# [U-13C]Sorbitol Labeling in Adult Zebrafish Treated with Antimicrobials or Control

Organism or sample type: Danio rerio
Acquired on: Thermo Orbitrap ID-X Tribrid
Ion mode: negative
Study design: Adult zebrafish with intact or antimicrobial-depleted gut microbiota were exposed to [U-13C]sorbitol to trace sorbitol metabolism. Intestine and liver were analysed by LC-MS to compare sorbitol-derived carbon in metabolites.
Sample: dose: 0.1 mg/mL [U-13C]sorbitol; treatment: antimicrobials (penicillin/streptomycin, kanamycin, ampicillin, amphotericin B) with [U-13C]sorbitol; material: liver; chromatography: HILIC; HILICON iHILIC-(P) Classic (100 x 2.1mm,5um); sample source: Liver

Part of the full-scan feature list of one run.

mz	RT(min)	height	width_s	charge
193.159	1.37	1.4e4	5	-
420.243	1.37	1.0e4	8	-
446.258	1.37	8.5e3	5	-
529.320	1.37	7.6e3	7	-
269.139	1.37	7.5e3	13	-
776.523	1.37	5.5e3	6	-
876.612	1.37	4.9e3	6	-
360.185	1.38	2.1e4	5	1
432.206	1.38	1.7e4	6	1
587.359	1.38	1.6e4	4	1
278.143	1.38	7.2e3	4	-
354.115	1.38	5.6e3	4	-
806.497	1.38	5.2e3	4	-
448.216	1.38	4.4e3	10	-
857.518	1.38	3.7e3	3	-
300.127	1.38	5.7e4	5	1
329.152	1.38	3.7e4	7	1
372.185	1.38	2.8e4	10	1
220.146	1.38	2.6e4	5	1
396.185	1.38	2.0e4	7	1
362.201	1.38	1.7e4	5	1
364.216	1.38	1.0e4	4	-
407.168	1.38	9.3e3	7	-
73.294	1.38	8.8e3	5	-
528.263	1.38	8.2e3	4	-
299.132	1.38	7.9e3	5	-
394.169	1.38	7.0e3	9	-
720.497	1.38	6.1e3	5	-
207.139	1.38	5.2e3	6	-
382.146	1.38	5.2e3	5	-
882.522	1.38	4.2e3	4	-
343.141	1.38	4.2e3	6	-
311.222	1.38	3.6e3	5	-
281.176	1.38	3.5e3	7	-
442.227	1.39	5.9e4	6	1
440.211	1.39	3.7e4	11	1
276.127	1.39	1.9e4	5	1
527.305	1.39	1.3e4	5	-
375.204	1.39	6.6e3	7	-
288.127	1.39	6.2e3	6	-
489.286	1.39	5.6e3	3	-
239.165	1.39	5.4e3	11	-
525.289	1.39	3.4e3	7	-
302.107	1.40	3.0e4	4	1
286.202	1.40	2.1e4	5	1
301.627	1.40	1.4e4	5	2
302.143	1.40	9.0e3	6	-
312.091	1.40	4.8e3	2	-
156.999	1.40	4.1e3	4	-
74.025	1.40	3.4e3	3	-
287.186	1.40	3.3e3	5	-
257.212	1.40	3.1e3	2	-
370.169	1.41	8.2e4	5	1
350.201	1.41	1.2e4	5	-
293.190	1.41	9.1e3	7	-
245.048	1.41	9.0e3	5	-
318.228	1.41	8.5e3	5	-
169.050	1.41	7.9e3	5	-
264.127	1.41	7.7e3	6	-
428.211	1.41	3.7e3	4	-
226.181	1.41	3.5e3	3	-
265.180	1.41	3.5e3	12	-
299.150	1.41	3.1e3	4	-
441.225	1.41	2.9e3	5	-
348.185	1.42	6.2e4	4	1
298.112	1.42	3.8e4	4	1
511.273	1.42	2.0e4	6	1
197.154	1.42	1.2e4	7	-
227.165	1.42	8.9e3	7	-
407.170	1.42	6.5e3	4	-
231.160	1.42	6.2e3	4	-
243.196	1.42	5.8e3	5	-
125.061	1.42	5.5e3	6	-
228.069	1.42	4.7e3	4	-
121.040	1.42	4.4e3	4	-
871.690	1.42	4.1e3	5	1
744.554	1.42	3.1e3	5	-
346.169	1.42	5.3e4	5	-
274.112	1.42	3.1e4	7	-
262.112	1.42	1.4e4	8	-
480.264	1.42	6.6e3	4	-
82.041	1.42	4.3e3	5	-
78.959	1.42	4.0e3	2	-
517.311	1.43	4.1e4	6	1
213.149	1.43	2.2e4	5	1
293.186	1.43	1.6e4	3	-
502.248	1.43	1.5e4	5	1
368.130	1.43	1.3e4	4	-
515.328	1.43	1.0e4	4	-
800.600	1.43	5.4e3	5	-
211.170	1.43	5.2e3	6	-
637.395	1.43	4.9e3	5	-
273.134	1.43	4.4e3	8	-
337.188	1.43	4.3e3	3	-
285.116	1.43	3.9e3	2	-
761.581	1.44	2.6e4	6	-
422.258	1.44	8.9e3	8	-
155.072	1.44	7.9e3	2	-
325.165	1.44	4.7e3	10	-
139.040	1.44	4.6e3	5	-
145.051	1.44	4.2e3	3	-
287.150	1.44	3.4e3	3	-
217.144	1.45	1.2e4	4	-
165.055	1.45	3.8e3	2	-
303.181	1.45	3.8e3	12	-
799.597	1.45	1.0e4	5	-
207.105	1.45	5.9e3	3	-
253.111	1.45	5.1e3	4	-
292.122	1.45	4.8e3	3	-
334.169	1.46	1.2e4	4	-
762.585	1.46	1.1e4	5	-
116.929	1.46	5.6e3	6	-
251.165	1.46	4.0e3	4	-
125.060	1.46	3.8e3	5	-
162.055	1.46	3.4e3	2	-
501.289	1.47	4.0e4	5	-
157.119	1.47	2.3e4	3	-
251.150	1.47	2.0e4	3	-
169.123	1.47	1.6e4	6	-
229.180	1.47	1.2e4	3	-
308.027	1.47	8.4e3	3	-
199.134	1.48	3.2e4	4	-
187.133	1.48	2.8e4	7	-
272.096	1.48	2.5e4	5	-
543.300	1.48	2.4e4	4	-
394.227	1.48	2.4e4	4	-
336.185	1.48	2.3e4	5	-
253.144	1.48	1.8e4	4	-
153.056	1.48	1.6e4	3	-
183.139	1.48	1.6e4	7	-
499.274	1.48	1.3e4	6	-
247.118	1.48	1.1e4	5	-
368.153	1.48	9.7e3	10	-
259.154	1.48	8.8e3	3	-
115.040	1.48	5.7e3	5	-
414.196	1.49	5.0e4	3	-
328.099	1.49	2.9e4	2	-
378.196	1.49	2.7e4	3	-
427.180	1.49	2.5e4	3	-
460.237	1.49	1.8e4	2	-
112.999	1.49	1.8e4	8	-
155.108	1.49	1.7e4	4	-
436.238	1.49	1.7e4	3	-
201.149	1.49	1.6e4	2	-
250.111	1.49	1.5e4	2	-
213.015	1.49	1.5e4	3	-
444.188	1.49	1.5e4	2	-
185.118	1.49	7.9e4	2	-
392.211	1.49	6.6e4	4	1
458.222	1.49	5.8e4	3	1
201.113	1.49	4.2e4	5	-
215.165	1.49	3.2e4	3	-
340.099	1.49	2.8e4	3	-
290.143	1.49	2.8e4	3	-
342.138	1.49	2.8e4	3	-
416.211	1.49	2.6e4	3	1
402.196	1.49	1.9e4	3	-
261.134	1.49	1.7e4	2	-
430.190	1.49	1.7e4	2	-
456.206	1.49	1.6e4	3	-
79.956	1.49	1.5e4	3	-
426.195	1.49	1.5e4	3	-
554.315	1.49	1.5e4	2	-
452.233	1.49	1.4e4	3	-
432.206	1.49	1.4e4	3	-
260.060	1.49	1.4e4	3	-
169.014	1.49	1.4e4	8	-
213.113	1.49	1.4e4	3	-
87.045	1.49	1.4e4	3	-
231.123	1.49	1.4e4	3	-
229.108	1.49	1.3e4	3	-
366.195	1.49	1.3e4	2	-
537.233	1.49	1.3e4	3	-
378.159	1.49	1.3e4	3	-
458.349	1.49	1.2e4	3	-
259.118	1.49	1.2e4	7	-
317.126	1.49	9.6e3	3	-
527.269	1.50	8.3e4	3	1
132.825	1.50	7.7e4	3	-
517.284	1.50	6.8e4	3	1
412.180	1.50	6.8e4	2	1
390.196	1.50	6.6e4	4	1
192.049	1.50	6.5e4	2	-
173.423	1.50	6.4e4	2	-
159.102	1.50	6.3e4	4	-
129.092	1.50	5.8e4	2	-
386.164	1.50	5.7e4	3	1
447.311	1.50	5.7e4	3	1
264.091	1.50	5.2e4	3	-
177.092	1.50	4.8e4	3	-
320.154	1.50	4.8e4	3	1
545.315	1.50	4.7e4	3	1
242.176	1.50	4.7e4	2	-
245.049	1.50	4.3e4	2	-
318.138	1.50	4.0e4	3	-
384.185	1.50	3.7e4	3	-
115.076	1.50	3.6e4	2	-
306.138	1.50	3.5e4	2	-
334.133	1.50	3.2e4	2	-
292.122	1.50	3.1e4	2	-
